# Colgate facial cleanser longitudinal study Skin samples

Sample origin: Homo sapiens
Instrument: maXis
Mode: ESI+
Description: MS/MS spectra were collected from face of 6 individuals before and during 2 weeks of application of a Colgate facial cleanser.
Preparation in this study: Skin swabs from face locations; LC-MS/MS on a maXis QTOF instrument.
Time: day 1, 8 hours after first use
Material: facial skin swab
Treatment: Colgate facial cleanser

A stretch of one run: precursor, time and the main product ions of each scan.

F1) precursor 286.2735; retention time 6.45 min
m/z        abundance
83.0905    0.973
97.1027    0.757
130.0942   0.703
193.1108   0.879
209.1742   1.000
216.1264   0.797
217.1890   0.649
227.2079   0.555
251.2366   0.676
269.2172   0.757

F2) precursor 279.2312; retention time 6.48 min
m/z        abundance
93.0678    0.138
107.0735   0.125
124.1211   0.194
149.0231   0.240
150.0189   0.197
165.1244   0.187
177.1237   0.135
187.1467   0.184
277.2156   0.197
279.2348   1.000

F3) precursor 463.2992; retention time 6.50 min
m/z        abundance
89.0573    0.117
113.1350   0.102
133.0843   0.120
149.1271   0.160
177.1117   0.141
205.1371   0.117
267.1652   0.117
461.2750   0.199
461.3731   0.215
463.3000   1.000

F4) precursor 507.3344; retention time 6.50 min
m/z        abundance
96.0165    0.102
109.1007   0.133
121.0998   0.136
132.0959   0.120
149.0622   0.138
149.1318   0.101
153.0930   0.163
156.1121   0.110
504.3489   0.113
507.3298   1.000

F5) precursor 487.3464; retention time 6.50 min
m/z        abundance
133.0858   0.746
141.0905   0.347
162.1429   0.355
215.1390   0.329
274.1431   0.302
284.1733   0.302
329.2195   0.342
334.2101   0.311
363.3110   0.382
485.3269   1.000

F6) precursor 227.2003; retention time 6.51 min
m/z        abundance
93.0711    0.123
95.0866    0.089
139.1146   0.091
143.1053   0.084
171.1350   0.078
191.1774   0.904
192.1797   0.112
209.1884   1.000
210.1897   0.080
227.1976   0.644

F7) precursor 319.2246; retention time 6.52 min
m/z        abundance
159.1254   0.032
199.1170   0.033
225.2273   0.029
228.0537   0.036
272.2072   0.053
275.1559   0.027
301.1494   0.047
303.1857   0.083
317.2399   0.027
319.2207   1.000

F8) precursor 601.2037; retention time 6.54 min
m/z        abundance
233.0793   0.124
233.1886   0.022
265.1372   0.024
283.2580   0.025
303.2617   0.026
381.0956   0.111
479.1692   0.065
598.4462   0.022
599.3563   0.028
601.2032   1.000

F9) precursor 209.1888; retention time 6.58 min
m/z        abundance
87.0817    0.123
95.0869    0.098
97.0957    0.112
124.1206   0.114
150.1407   0.093
168.0629   0.104
190.1270   0.086
191.1644   0.243
191.1807   0.320
209.1864   1.000

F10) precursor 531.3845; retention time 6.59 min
m/z        abundance
173.1271   0.244
199.1020   0.260
215.1708   0.349
293.2200   0.387
344.2629   0.267
346.2227   0.295
413.2573   0.251
443.2446   0.254
529.3396   0.632
529.3778   1.000

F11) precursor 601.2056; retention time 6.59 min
m/z        abundance
133.0826   0.118
177.1131   0.166
233.0776   0.127
363.2477   0.087
381.0966   0.146
479.1594   0.118
598.4540   0.149
599.3809   0.089
599.4323   0.111
601.2045   1.000

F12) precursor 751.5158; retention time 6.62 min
m/z        abundance
221.1172   0.014
237.1556   0.010
275.1289   0.010
283.0194   0.015
293.1679   0.010
441.2505   0.010
748.5481   0.010
749.3801   0.020
749.5198   0.011
751.5134   1.000

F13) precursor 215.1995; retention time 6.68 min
m/z        abundance
111.1166   1.000
131.0558   0.470
154.1211   0.357
203.1301   0.397

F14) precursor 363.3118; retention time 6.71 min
m/z        abundance
89.0551    0.160
123.0786   0.085
133.0927   0.241
177.1141   0.164
195.1221   0.275
197.1165   0.097
276.2708   0.083
301.2712   0.082
361.2420   0.275
363.3160   1.000

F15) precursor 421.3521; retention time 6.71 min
m/z        abundance
99.1141    0.132
133.0841   0.245
177.1118   0.199
183.1127   0.119
239.1425   0.641
240.1511   0.233
271.2525   0.144
305.2031   0.132
377.3069   0.161
421.3560   1.000

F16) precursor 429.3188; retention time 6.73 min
m/z        abundance
95.0483    0.076
151.0963   0.147
225.1062   0.097
259.2677   0.083
324.3299   0.081
347.3203   0.101
376.2880   0.076
412.2706   0.083
427.2186   0.242
429.3221   1.000

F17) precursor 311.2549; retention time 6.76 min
m/z        abundance
109.1027   0.100
165.0881   0.139
170.1165   0.136
264.1967   0.123
275.1897   0.088
291.2650   0.193
293.2157   0.264
309.2147   0.086
309.2458   0.184
311.2532   1.000

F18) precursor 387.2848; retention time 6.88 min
m/z        abundance
81.0670    0.122
99.0410    0.104
177.1097   0.104
189.1596   0.106
203.1059   0.150
237.1553   0.133
276.0314   0.107
372.2480   0.107
385.3230   0.176
387.2857   1.000

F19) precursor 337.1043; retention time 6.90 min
m/z        abundance
97.0970    0.037
165.0413   0.037
211.1660   0.047
226.2239   0.038
293.2072   0.117
295.2243   0.082
313.1481   0.067
319.2602   0.037
335.2600   0.050
337.1062   1.000

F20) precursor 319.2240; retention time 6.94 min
m/z        abundance
93.0680    0.034
125.0982   0.026
225.2298   0.029
247.1709   0.023
259.2068   0.020
275.1921   0.024
303.2182   0.027
303.2645   0.027
317.2845   0.025
319.2229   1.000

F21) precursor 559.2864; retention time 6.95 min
m/z        abundance
109.0603   0.013
126.1002   0.013
227.1815   0.020
233.1156   0.018
313.2806   0.018
393.2523   0.017
439.3373   0.040
479.3345   0.019
557.3675   0.018
559.2888   1.000

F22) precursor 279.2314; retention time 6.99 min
m/z        abundance
95.0841    0.361
97.0630    0.177
105.0666   0.182
123.1160   0.373
151.1153   0.269
194.1642   0.206
235.2009   0.191
261.2099   0.218
277.2131   0.179
279.2343   1.000

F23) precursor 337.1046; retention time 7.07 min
m/z        abundance
122.0989   0.049
137.1292   0.041
163.1167   0.057
188.1562   0.043
274.1891   0.054
281.1918   0.041
293.1695   0.044
335.1769   0.067
335.2591   0.256
337.1041   1.000

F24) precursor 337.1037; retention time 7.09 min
m/z        abundance
111.1136   0.067
176.0684   0.058
177.1649   0.072
211.1763   0.052
233.1498   0.053
245.2298   0.067
299.1663   0.058
335.1625   0.072
335.2533   0.262
337.1045   1.000

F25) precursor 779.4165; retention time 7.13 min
m/z        abundance
239.0869   0.008
659.4740   0.073
660.4723   0.027
677.4802   0.008
678.4888   0.018
679.4749   0.012
699.5238   0.014
700.5327   0.011
777.4973   0.011
779.4211   1.000

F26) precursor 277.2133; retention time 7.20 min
m/z        abundance
95.0866    0.063
97.0670    0.046
138.0585   0.075
139.0590   0.063
183.1330   0.050
187.0730   0.052
237.1844   0.050
241.1882   0.058
259.2138   0.048
277.2130   1.000

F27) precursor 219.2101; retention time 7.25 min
m/z        abundance
93.0698    0.198
96.0883    0.070
109.1028   0.172
121.0997   0.281
135.1194   0.174
136.1260   0.040
149.1296   0.247
219.2140   1.000

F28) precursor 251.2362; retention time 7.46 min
m/z        abundance
97.0994    0.095
109.0978   0.145
121.1011   0.091
137.1344   0.209
181.1265   0.118
191.1792   0.114
232.0791   0.112
233.2154   0.047
234.2305   0.095
251.2341   1.000

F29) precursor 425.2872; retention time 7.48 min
m/z        abundance
85.0651    0.051
127.0755   0.054
141.0509   0.073
143.0714   0.048
239.2361   0.070
405.3336   0.078
407.3296   0.054
423.3038   0.243
423.3444   0.067
425.2856   1.000

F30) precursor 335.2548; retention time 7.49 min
m/z        abundance
123.0465   0.044
125.0946   0.043
149.0916   0.036
161.1392   0.054
229.2087   0.042
237.1837   0.036
266.2444   0.038
267.2323   0.045
319.2725   0.048
335.2543   1.000
